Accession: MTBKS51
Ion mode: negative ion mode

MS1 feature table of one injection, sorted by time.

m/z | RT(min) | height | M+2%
183.862 | 15.57 | 2.2e1 | -
284.786 | 15.57 | 1.6e1 | -
1064.856 | 15.57 | 1.2e1 | -
437.344 | 15.58 | 5.0e1 | -
267.790 | 15.58 | 1.4e1 | -
1033.789 | 15.59 | 2.3e1 | -
1121.840 | 15.59 | 2.0e1 | -
169.883 | 15.59 | 1.6e1 | -
759.632 | 15.59 | 1.2e1 | -
697.500 | 15.59 | 5.8e1 | -
476.202 | 15.59 | 1.0e1 | -
125.933 | 15.60 | 4.5e1 | -
805.635 | 15.60 | 2.9e1 | -
466.342 | 15.61 | 3.4e1 | -
293.181 | 15.61 | 2.4e1 | -
682.565 | 15.61 | 1.6e1 | -
190.862 | 15.61 | 1.5e1 | -
174.867 | 15.62 | 3.4e1 | -
423.344 | 15.62 | 2.6e1 | -
276.793 | 15.62 | 2.4e1 | -
599.454 | 15.63 | 5.3e1 | -
274.795 | 15.63 | 4.4e1 | -
685.506 | 15.63 | 3.6e1 | -
888.688 | 15.63 | 2.3e1 | -
537.331 | 15.63 | 1.2e1 | -
763.600 | 15.64 | 2.4e1 | -
885.679 | 15.64 | 1.2e1 | -
112.988 | 15.64 | 5.7e1 | -
272.797 | 15.64 | 2.4e1 | -
214.864 | 15.64 | 1.2e1 | -
1121.859 | 15.65 | 3.3e1 | -
299.780 | 15.65 | 2.2e1 | -
145.930 | 15.65 | 1.2e1 | -
287.791 | 15.65 | 1.1e1 | -
903.682 | 15.66 | 4.1e1 | -
646.530 | 15.66 | 3.4e1 | -
198.869 | 15.66 | 2.6e1 | -
263.170 | 15.66 | 2.0e1 | -
1092.860 | 15.66 | 1.9e1 | -
485.292 | 15.67 | 4.2e1 | -
821.547 | 15.67 | 3.7e1 | -
1105.864 | 15.67 | 2.1e1 | -
174.871 | 15.68 | 2.9e1 | -
1035.779 | 15.68 | 1.9e1 | -
799.604 | 15.68 | 1.8e1 | -
395.262 | 15.69 | 5.8e1 | -
572.442 | 15.69 | 5.1e1 | -
189.865 | 15.69 | 1.5e1 | -
725.513 | 15.70 | 2.3e1 | -
201.863 | 15.70 | 5.5e1 | -
711.515 | 15.70 | 5.0e1 | -
376.723 | 15.70 | 2.4e1 | -
284.789 | 15.70 | 1.8e1 | -
1134.857 | 15.71 | 4.5e1 | -
466.358 | 15.71 | 2.8e1 | -
641.445 | 15.71 | 2.6e1 | -
1119.853 | 15.72 | 6.5e1 | -
629.455 | 15.72 | 3.5e1 | -
374.714 | 15.72 | 2.7e1 | -
713.527 | 15.72 | 2.7e1 | -
183.865 | 15.72 | 1.8e1 | -
926.235 | 15.73 | 1.9e1 | -
276.789 | 15.74 | 2.1e1 | -
727.519 | 15.74 | 1.9e1 | -
1134.872 | 15.75 | 4.4e1 | -
713.514 | 15.75 | 3.1e1 | -
693.531 | 15.75 | 4.3e1 | -
572.431 | 15.76 | 4.8e1 | -
925.228 | 15.76 | 3.2e1 | -
382.276 | 15.76 | 2.4e1 | -
202.858 | 15.76 | 1.9e1 | -
642.426 | 15.76 | 1.7e1 | -
145.929 | 15.76 | 1.4e1 | -
960.593 | 15.77 | 2.5e1 | -
214.865 | 15.77 | 1.8e1 | -
887.702 | 15.78 | 5.3e1 | -
283.782 | 15.78 | 3.7e1 | -
102.937 | 15.78 | 2.8e1 | -
747.465 | 15.78 | 1.9e1 | -
1121.839 | 15.79 | 3.9e1 | -
383.711 | 15.79 | 3.0e1 | -
707.530 | 15.79 | 1.8e1 | -
903.703 | 15.80 | 4.9e1 | -
806.635 | 15.80 | 2.3e1 | -
481.336 | 15.80 | 2.0e1 | -
684.513 | 15.81 | 5.0e1 | -
174.870 | 15.81 | 2.6e1 | -
197.865 | 15.81 | 2.1e1 | -
1001.250 | 15.81 | 1.6e1 | -
669.505 | 15.81 | 5.9e1 | -
452.347 | 15.81 | 4.9e1 | -
198.870 | 15.81 | 2.4e1 | -
136.899 | 15.81 | 1.8e1 | -
144.925 | 15.82 | 6.8e1 | -
283.787 | 15.82 | 4.2e1 | -
698.503 | 15.82 | 2.6e1 | -
686.470 | 15.82 | 2.5e1 | -
641.434 | 15.82 | 2.5e1 | -
384.715 | 15.82 | 1.6e1 | -
1120.842 | 15.83 | 5.7e1 | -
